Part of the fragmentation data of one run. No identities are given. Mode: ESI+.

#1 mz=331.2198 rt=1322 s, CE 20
331.2206 0.565; 247.9536 0.304; 215.8679 0.428; 209.9949 0.304; 130.9784 0.242; 129.9675 0.255; 94.9784 0.230; 55.9334 1.000; 43.0545 0.323; 41.0449 0.304

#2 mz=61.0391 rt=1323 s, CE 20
51.0245 1.000; 46.0142 1.000

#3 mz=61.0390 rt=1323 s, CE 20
53.4600 0.095; 52.1443 0.095; 44.0124 1.000; 42.9835 0.095

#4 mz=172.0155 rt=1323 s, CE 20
167.5651 1.000; 156.9122 1.000; 147.6080 1.000; 139.0140 1.000; 135.6983 1.000; 108.6556 1.000; 105.2842 1.000; 74.9006 1.000; 45.4826 1.000

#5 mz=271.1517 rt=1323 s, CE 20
218.8805 0.724; 199.9705 0.192; 185.9260 0.192; 171.9391 0.192; 156.9200 0.192; 113.9730 0.809; 89.0494 0.192; 62.0765 0.192; 55.9394 1.000; 54.0398 0.787

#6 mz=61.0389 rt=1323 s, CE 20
53.8560 0.250; 50.0235 0.250; 43.9824 1.000; 40.0760 0.250

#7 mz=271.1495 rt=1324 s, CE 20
254.2612 0.339; 254.2462 1.000; 218.8645 0.427; 216.0483 0.073; 213.9941 0.250; 204.8314 0.290; 184.9646 0.274; 167.9944 0.339; 55.9347 0.419

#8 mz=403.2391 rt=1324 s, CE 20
403.2445 1.000; 350.1086 0.093; 338.2155 0.093; 311.8987 0.258; 288.8710 0.546; 213.9493 0.340; 204.0051 0.443; 166.9428 0.258; 64.0410 0.093; 41.0268 0.093

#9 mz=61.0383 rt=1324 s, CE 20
55.1860 0.054; 44.9776 0.325; 43.9827 1.000; 41.1518 0.054; 41.0377 0.175

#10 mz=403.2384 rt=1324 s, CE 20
403.2430 1.000; 361.1781 0.475; 349.8733 0.678; 336.9221 0.458; 311.1635 0.424; 301.0299 0.576; 228.8484 0.322; 68.9306 0.153; 67.0412 0.153; 46.9335 0.153

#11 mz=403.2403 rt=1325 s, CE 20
403.2381 1.000; 313.9053 0.236; 308.1031 0.110; 290.8109 0.276; 236.9018 0.527; 224.8992 0.315; 180.8899 0.071; 148.9093 0.071; 95.0195 0.071; 43.0173 0.331

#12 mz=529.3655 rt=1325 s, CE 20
462.8716 0.552; 380.8269 0.463; 374.8034 0.388; 353.2560 0.821; 349.7525 0.448; 318.7927 0.403; 291.2235 1.000; 247.1990 0.388; 170.9002 0.672; 165.0886 0.507

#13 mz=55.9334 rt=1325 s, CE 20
55.9335 1.000; 51.4926 0.016; 49.6075 0.016

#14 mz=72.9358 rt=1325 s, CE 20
67.0051 0.148; 55.9342 1.000; 54.0777 0.148; 41.9155 0.148

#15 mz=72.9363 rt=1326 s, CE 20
72.9365 0.442; 68.8054 0.029; 66.3660 0.029; 57.0571 0.138; 56.9408 0.183; 56.4634 0.070; 55.9341 1.000; 45.5314 0.029

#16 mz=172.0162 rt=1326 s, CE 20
154.4686 0.257; 147.0585 0.257; 147.0128 0.257; 141.5606 0.257; 105.4908 0.257; 86.1574 0.257; 55.9440 1.000

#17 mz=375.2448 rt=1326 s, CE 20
375.2462 1.000; 260.3122 0.020; 212.1273 0.023; 199.9882 0.020; 181.7873 0.020; 172.8802 0.020; 161.8888 0.020; 123.9674 0.020; 89.9921 0.020; 52.9990 0.111

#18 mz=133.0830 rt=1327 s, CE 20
126.8646 0.900; 84.3160 1.000; 80.3389 0.900; 80.2150 0.900; 75.0203 0.900; 72.7400 0.900; 62.4908 0.900; 61.1635 0.900; 49.8469 0.900; 41.2728 0.900

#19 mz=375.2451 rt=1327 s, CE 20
375.2442 1.000; 364.7837 0.068; 293.8608 0.051; 277.0064 0.027; 247.8170 0.027; 241.0273 0.057; 206.9830 0.134; 122.9475 0.027; 84.9102 0.027; 78.0674 0.027

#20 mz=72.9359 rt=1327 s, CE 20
62.7819 0.061; 56.9344 0.432; 55.9329 1.000; 53.0928 0.061; 40.8719 0.061

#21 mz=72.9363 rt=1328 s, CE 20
70.5080 0.090; 66.8663 0.090; 60.0403 0.090; 56.8208 0.090; 56.4046 0.090; 55.9337 1.000; 49.2947 0.100; 44.5127 0.090

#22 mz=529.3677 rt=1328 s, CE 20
403.2195 0.311; 398.9160 0.288; 262.8459 0.235; 219.8021 0.356; 177.1032 0.379; 169.8617 0.326; 165.0865 0.318; 164.0835 0.197; 121.0638 0.197; 45.0331 1.000

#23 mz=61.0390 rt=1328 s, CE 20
54.8956 1.000; 51.1233 1.000

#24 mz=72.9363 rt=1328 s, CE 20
66.9717 0.041; 60.1963 0.041; 55.9336 1.000; 54.3022 0.041; 49.3488 0.041; 45.2286 0.041; 40.4950 0.041

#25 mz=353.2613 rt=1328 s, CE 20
258.9216 0.571; 252.8274 0.821; 252.7851 0.268; 251.8891 0.625; 232.9440 0.661; 231.0337 0.625; 133.0618 0.286; 112.1001 0.161; 56.9415 0.518; 44.0139 1.000

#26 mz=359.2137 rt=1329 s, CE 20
203.9353 0.854; 191.9902 0.618; 182.9032 0.527; 168.9618 1.000; 168.8552 0.982; 162.0168 0.164; 148.9186 0.709; 143.8588 0.418; 101.8708 0.164; 97.0978 0.764

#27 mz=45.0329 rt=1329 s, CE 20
44.0118 1.000

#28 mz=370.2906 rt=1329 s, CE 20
217.0272 0.675; 212.9040 0.550; 199.1886 0.488; 185.9008 0.500; 133.0851 0.700; 72.0885 0.525; 71.0851 0.987; 61.0381 0.587; 57.0690 0.575; 45.0362 1.000

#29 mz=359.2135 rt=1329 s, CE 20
359.2158 1.000; 191.1181 0.098; 142.8351 0.098; 121.0624 0.565; 116.0347 0.098; 115.8586 0.098; 86.0232 0.098; 65.9160 0.098; 57.0734 0.652; 45.0575 0.098

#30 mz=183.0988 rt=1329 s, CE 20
100.1490 0.692; 90.9489 0.692; 77.4797 0.692; 72.4962 0.692; 65.9160 0.692; 52.6283 1.000; 51.0784 0.692; 44.2175 0.692; 42.7931 0.692; 41.2284 0.692

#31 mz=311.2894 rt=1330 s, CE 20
311.2910 0.667; 264.7688 0.143; 200.8427 0.143; 160.9069 0.587; 142.0849 0.714; 119.9923 0.143; 95.9580 0.143; 65.9058 0.143; 59.9466 0.143; 43.0551 1.000

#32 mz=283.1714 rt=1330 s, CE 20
133.0840 0.190; 128.1066 0.190; 119.9371 0.208; 89.0548 0.286; 57.0706 0.338; 55.0562 0.208; 55.0167 0.238; 46.0708 0.238; 45.0326 1.000; 41.0379 0.167

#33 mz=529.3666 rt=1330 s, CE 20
510.7264 0.547; 485.3363 1.000; 447.7707 0.297; 441.3240 0.500; 315.2130 0.344; 300.0771 0.797; 215.7848 0.234; 191.1067 0.547; 89.0569 0.312; 64.8991 0.141

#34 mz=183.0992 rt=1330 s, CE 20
124.8896 0.200; 121.9509 1.000; 119.1399 0.200; 97.8751 0.200; 95.9133 0.200; 89.0494 0.200; 86.0958 0.822; 85.0609 0.200; 76.9300 0.200; 47.0455 0.200

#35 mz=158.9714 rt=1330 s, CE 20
146.8147 0.075; 90.8979 0.075; 72.9383 0.342; 70.9551 0.383; 56.9411 1.000; 55.9341 0.608; 55.0519 0.375

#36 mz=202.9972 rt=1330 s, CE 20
171.8750 0.466; 167.8256 0.102; 154.0040 0.102; 142.8802 0.102; 142.0547 0.102; 121.9371 0.102; 80.9034 0.102; 56.9412 1.000; 49.9968 0.102; 45.0208 0.602

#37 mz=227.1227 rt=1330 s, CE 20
189.0594 0.310; 166.8660 0.310; 139.0473 0.310; 135.9914 0.310; 130.8790 0.310; 105.0438 1.000; 76.0243 0.310; 47.9076 0.310

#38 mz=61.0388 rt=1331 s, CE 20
54.1633 0.184; 52.8275 0.184; 51.9402 0.184; 43.9839 1.000; 40.3731 0.184

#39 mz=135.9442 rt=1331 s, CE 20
129.4588 1.000; 108.4165 1.000; 101.6013 1.000; 100.4323 1.000; 64.4037 1.000; 60.0477 1.000; 53.0928 1.000; 44.4624 1.000; 44.3179 1.000

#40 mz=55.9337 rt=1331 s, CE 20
55.9333 1.000; 53.6831 0.129; 52.2067 0.129

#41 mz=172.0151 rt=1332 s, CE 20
159.9906 0.145; 137.9892 0.145; 97.9964 0.145; 86.9526 1.000; 77.9341 0.145; 55.0833 0.145

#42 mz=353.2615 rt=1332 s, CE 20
291.9109 0.169; 276.8911 0.846; 247.1986 0.662; 235.8679 0.446; 231.8855 0.523; 197.8872 0.523; 70.9813 0.138; 58.0034 0.138; 53.0437 0.754; 43.0546 1.000

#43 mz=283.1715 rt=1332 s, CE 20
270.4671 0.494; 165.0319 0.380; 133.9632 0.608; 89.0568 0.481; 73.0637 0.924; 71.0849 0.646; 57.0697 0.190; 57.0331 0.519; 45.0338 1.000; 43.0535 0.709

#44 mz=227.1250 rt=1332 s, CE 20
214.0293 0.375; 200.8248 0.375; 163.1471 0.375; 92.0434 0.375; 79.0481 0.375; 55.0528 1.000

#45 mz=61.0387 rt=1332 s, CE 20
58.9251 0.391; 56.7072 0.391; 54.5433 0.391; 51.2313 0.391; 44.3283 0.391; 44.0113 1.000; 40.4870 0.391

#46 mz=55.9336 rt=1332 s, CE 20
55.9344 1.000; 49.6728 0.068; 43.5262 0.068

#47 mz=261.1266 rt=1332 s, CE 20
261.1256 1.000; 252.8656 0.510; 199.1492 0.755; 139.8454 0.184; 130.9780 0.633; 123.8414 0.184; 108.1140 0.184; 102.9464 0.490; 84.9928 0.184; 75.9571 0.184

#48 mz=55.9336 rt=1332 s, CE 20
55.9337 1.000; 52.4990 0.027; 41.0409 0.027

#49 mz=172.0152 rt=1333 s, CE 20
125.8787 0.225; 122.0568 0.225; 120.1887 0.225; 101.3480 0.225; 97.2618 0.225; 76.7702 0.225; 55.9344 1.000; 55.6798 0.225; 52.7635 0.225; 43.5594 0.225

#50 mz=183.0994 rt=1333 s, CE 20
134.0592 1.000; 102.8727 1.000; 96.2492 1.000; 88.7057 1.000; 88.1293 1.000; 78.7549 1.000; 66.1919 1.000; 64.2928 1.000; 50.6301 1.000; 47.6338 1.000

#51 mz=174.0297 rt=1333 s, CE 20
145.6742 0.073; 120.5198 0.073; 85.0464 0.073; 77.2281 0.073; 59.2985 0.073; 58.1279 0.073; 57.7750 0.073; 55.9334 1.000; 48.8214 0.073; 41.1941 0.073

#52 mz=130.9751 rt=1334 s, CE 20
110.2803 0.150; 86.2537 0.150; 69.9259 0.150; 67.9735 0.150; 63.4312 0.150; 56.3574 0.150; 55.4384 0.150; 52.3624 0.150; 50.4156 0.150; 42.0328 1.000

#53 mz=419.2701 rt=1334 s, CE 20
419.2692 1.000; 359.2166 0.540; 343.8789 0.460; 341.3010 0.540; 285.8470 0.286; 257.9112 0.159; 185.7910 0.159; 102.1089 0.143; 78.0868 0.143; 56.9204 0.143

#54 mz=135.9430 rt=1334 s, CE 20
124.5105 1.000; 113.6095 1.000; 106.7992 1.000; 100.6246 1.000; 86.7712 1.000; 83.0665 1.000; 75.0612 1.000; 61.7982 1.000; 55.6680 1.000; 47.6599 1.000

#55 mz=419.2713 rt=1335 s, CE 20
419.2723 1.000; 359.2129 0.250; 298.1501 0.328; 243.2902 0.070; 228.8344 0.383; 217.0052 0.203; 166.8497 0.070; 127.0488 0.070; 122.9057 0.070; 94.9338 0.070

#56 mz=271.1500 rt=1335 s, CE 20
265.8077 0.432; 168.9185 0.305; 161.9071 0.358; 116.9060 0.305; 106.0080 0.095; 74.1083 0.095; 72.9359 0.474; 66.0386 0.095; 56.0484 0.474; 55.9322 1.000

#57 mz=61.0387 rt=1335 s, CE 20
55.3004 1.000; 46.5896 1.000

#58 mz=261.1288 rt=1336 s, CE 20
261.1271 1.000; 189.0616 0.243; 178.9720 0.865; 131.9853 0.919; 113.1275 0.243; 107.0072 0.243; 70.0521 0.243

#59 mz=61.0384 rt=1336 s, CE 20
55.8124 1.000; 55.3262 1.000; 42.5283 1.000

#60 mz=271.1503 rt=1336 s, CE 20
228.9310 0.386; 226.9596 0.428; 200.9274 0.428; 184.9586 0.700; 178.9207 0.428; 154.9393 0.543; 151.8949 0.543; 140.9238 0.428; 55.9334 0.443; 44.0567 1.000

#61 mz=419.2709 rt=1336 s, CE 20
419.2713 1.000; 323.2190 0.356; 300.7796 0.366; 295.0288 0.089; 196.9415 0.089; 191.8880 0.218; 154.9828 0.089; 121.9145 0.089; 91.1018 0.089; 73.9217 0.089

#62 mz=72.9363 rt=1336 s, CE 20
55.9338 1.000

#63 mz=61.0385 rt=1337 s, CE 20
42.9701 1.000

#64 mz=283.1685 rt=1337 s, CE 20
133.0851 0.302; 114.9687 0.173; 71.0850 0.352; 69.0689 0.333; 59.0474 0.259; 55.9359 0.271; 55.0526 0.759; 45.0338 1.000; 44.0126 0.259; 41.0379 0.247

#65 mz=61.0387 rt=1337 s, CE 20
56.3987 1.000; 45.9513 1.000

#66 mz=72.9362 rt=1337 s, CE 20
72.9372 0.542; 67.1493 0.084; 55.9329 1.000; 50.7017 0.084; 45.7374 0.093; 44.9078 0.084; 43.1620 0.084

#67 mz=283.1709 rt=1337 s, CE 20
247.0229 0.174; 197.0248 0.174; 191.1745 0.216; 83.0824 0.237; 72.0896 0.208; 67.0552 0.212; 55.0529 0.280; 45.0328 1.000; 43.0543 0.432; 41.0383 0.661

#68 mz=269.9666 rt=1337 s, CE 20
188.0173 0.591; 178.9189 0.901; 177.9073 0.324; 175.9753 0.591; 168.9151 0.493; 166.9035 0.282; 165.8993 0.310; 157.0851 0.479; 106.9178 0.563; 102.9457 1.000

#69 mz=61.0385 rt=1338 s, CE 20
56.7450 0.310; 43.9829 1.000

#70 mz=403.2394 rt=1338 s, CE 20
403.2383 0.759; 394.7248 0.293; 393.7571 0.448; 296.8423 0.535; 260.8913 0.707; 248.2034 0.379; 248.0475 0.896; 207.8655 1.000; 73.9352 0.155; 41.0377 0.328

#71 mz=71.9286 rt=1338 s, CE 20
69.1317 0.032; 65.6178 0.032; 55.9344 1.000; 55.1556 0.032

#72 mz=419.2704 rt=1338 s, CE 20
419.2694 0.667; 331.8571 0.778; 329.8022 0.250; 327.8733 1.000; 293.7835 0.889; 153.8558 0.250; 129.1014 0.250; 125.0108 0.250; 122.1263 0.250; 61.0382 1.000

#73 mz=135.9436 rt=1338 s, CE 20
92.2606 1.000; 90.3354 1.000; 87.1963 1.000; 79.4090 1.000; 76.2450 1.000; 69.8182 1.000; 56.6054 1.000; 50.2795 1.000; 42.2417 1.000

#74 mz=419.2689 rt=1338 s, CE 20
419.2714 1.000; 284.2626 0.438; 271.9085 0.343; 208.8414 0.229; 201.0387 0.086; 178.0726 0.086; 131.0085 0.086; 127.8650 0.086; 81.9814 0.086; 47.9315 0.086

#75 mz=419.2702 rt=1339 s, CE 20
419.2717 1.000; 310.3239 0.046; 284.0110 0.046; 251.9762 0.046; 195.1853 0.046; 193.0131 0.046; 161.9092 0.219; 141.9160 0.148; 68.0876 0.046; 56.9631 0.046

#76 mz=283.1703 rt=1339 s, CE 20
211.9424 0.663; 207.9434 0.357; 191.1725 0.347; 163.1476 0.490; 140.9737 0.479; 120.9480 0.286; 69.0691 0.357; 55.0524 1.000; 45.0324 0.908; 40.9603 0.204

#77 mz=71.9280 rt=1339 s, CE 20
71.9302 0.180; 67.4123 0.046; 58.1555 0.046; 55.9328 1.000

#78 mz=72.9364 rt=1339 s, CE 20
62.9763 0.108; 57.9328 0.771; 56.2654 0.108; 55.9340 1.000; 49.9991 0.108; 44.4383 0.108; 42.8980 0.108

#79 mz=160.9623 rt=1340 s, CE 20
132.9659 1.000; 72.9360 0.446; 70.5160 0.098; 69.0455 0.098; 63.6667 0.098; 61.7007 0.098; 56.9407 0.478; 49.6950 0.098; 44.4833 0.098; 41.4386 0.098

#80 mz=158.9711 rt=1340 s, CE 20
136.9509 0.315; 123.9499 0.167; 83.1124 0.167; 70.9563 0.907; 59.0468 1.000; 56.9411 0.833; 55.9325 0.444

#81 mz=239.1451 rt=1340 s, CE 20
197.0388 0.161; 180.9830 0.100; 138.9527 0.158; 136.9502 0.129; 131.9422 0.115; 102.9463 0.136; 73.0285 0.179; 57.0701 0.262; 55.9335 0.122; 45.0335 1.000

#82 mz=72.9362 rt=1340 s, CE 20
70.9787 0.101; 57.9329 0.270; 56.5960 0.101; 55.9324 1.000; 55.5391 0.101; 54.8293 0.101; 54.8199 0.101; 47.1491 0.101; 41.2274 0.101

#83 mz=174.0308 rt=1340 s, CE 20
168.8044 0.219; 166.1358 0.219; 88.9769 0.732; 73.0274 1.000; 47.9848 0.219; 43.9941 0.219

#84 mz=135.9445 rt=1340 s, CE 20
117.0548 1.000; 104.8332 0.148; 104.5630 0.148; 99.6306 0.148; 58.1076 0.148; 57.6484 0.164; 46.8388 0.148

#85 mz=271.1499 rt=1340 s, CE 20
255.2798 0.228; 254.2517 0.424; 189.9985 0.196; 184.9606 0.413; 172.0170 0.413; 168.9428 0.500; 150.9353 0.435; 134.9106 0.348; 55.9323 0.391; 41.0374 1.000

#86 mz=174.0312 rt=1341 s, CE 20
147.1081 0.130; 138.1259 0.130; 134.0046 0.130; 97.9277 0.594; 64.0410 0.130; 55.9910 0.130; 55.9356 1.000; 54.0777 0.130; 50.0791 0.145

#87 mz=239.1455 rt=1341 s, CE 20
164.9809 0.107; 146.9705 0.074; 45.3671 0.035; 45.0329 1.000

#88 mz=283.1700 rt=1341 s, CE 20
256.2597 0.172; 171.1549 0.258; 154.9047 0.242; 124.9707 0.215; 109.0999 0.237; 73.0282 0.226; 54.0419 0.280; 53.0368 0.280; 45.0331 1.000; 43.0537 0.393

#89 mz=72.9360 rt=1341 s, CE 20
72.9369 0.321; 55.9466 0.130; 55.9332 1.000; 52.0717 0.049; 45.6673 0.049

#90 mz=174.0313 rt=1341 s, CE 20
156.0767 0.972; 146.8413 0.250; 136.8874 0.250; 134.8939 0.250; 130.9941 0.250; 55.9487 0.250; 55.9337 1.000

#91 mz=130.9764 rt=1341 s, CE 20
113.2696 0.098; 113.0205 0.098; 100.3001 0.098; 86.2245 0.098; 78.7242 0.098; 74.9347 0.196; 63.0009 0.467; 57.6460 0.098; 56.9628 1.000; 40.0183 0.098

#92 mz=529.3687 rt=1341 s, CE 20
441.3157 0.406; 397.2885 1.000; 366.1634 0.243; 333.8531 0.648; 322.7615 0.243; 278.8065 0.811; 147.0738 0.243; 111.9437 0.243; 105.8656 0.243; 56.9726 0.243

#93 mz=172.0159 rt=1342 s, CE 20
166.9147 1.000; 113.9313 1.000; 63.9442 1.000

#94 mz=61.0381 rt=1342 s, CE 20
55.7267 1.000; 48.9620 1.000; 43.7921 1.000

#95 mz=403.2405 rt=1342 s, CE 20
403.2419 1.000; 316.8510 0.453; 278.9679 0.266; 237.8665 0.344; 165.1931 0.141; 155.0356 0.141; 149.1587 0.141; 76.8721 0.141; 56.9346 0.141; 42.9825 0.141

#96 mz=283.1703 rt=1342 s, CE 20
236.1967 0.645; 134.0851 0.400; 111.1139 0.433; 73.0314 0.711; 67.0524 0.544; 57.0708 0.511; 55.0543 0.833; 45.0330 0.500; 43.0165 1.000; 42.0409 0.600

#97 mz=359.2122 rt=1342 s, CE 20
359.2126 1.000; 280.0225 0.618; 237.8540 0.164; 237.8262 0.309; 215.1344 0.164; 209.9351 0.418; 175.9684 0.727; 145.0484 0.582; 141.0226 0.164; 57.0685 0.764

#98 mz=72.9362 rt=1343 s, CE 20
72.9365 0.203; 66.2840 0.047; 56.9341 0.062; 55.9332 1.000; 47.0024 0.047; 45.0324 0.250

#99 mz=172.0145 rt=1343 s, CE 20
75.9489 0.184; 57.8981 0.184; 55.9344 0.694; 44.0129 1.000; 42.0703 0.184

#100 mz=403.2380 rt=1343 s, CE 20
403.2414 1.000; 328.9777 0.327; 317.0804 0.346; 290.8829 0.336; 214.0477 0.084; 212.0014 0.458; 205.2276 0.084; 153.9633 0.467; 96.9753 0.084; 41.0381 0.365

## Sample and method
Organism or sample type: Homo sapiens
Acquired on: Bruker TIMS tof MS
Study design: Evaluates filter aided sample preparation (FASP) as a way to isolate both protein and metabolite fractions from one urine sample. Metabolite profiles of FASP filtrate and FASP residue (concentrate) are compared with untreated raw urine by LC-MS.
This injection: material: urine; extract: untreated raw urine; sample source: Urine; chromatography: Reversed phase; Bruker Intensity Solo 1.8 C18-2 (2.1 × 100 mm 1.8 μm 90 Å)
Dataset: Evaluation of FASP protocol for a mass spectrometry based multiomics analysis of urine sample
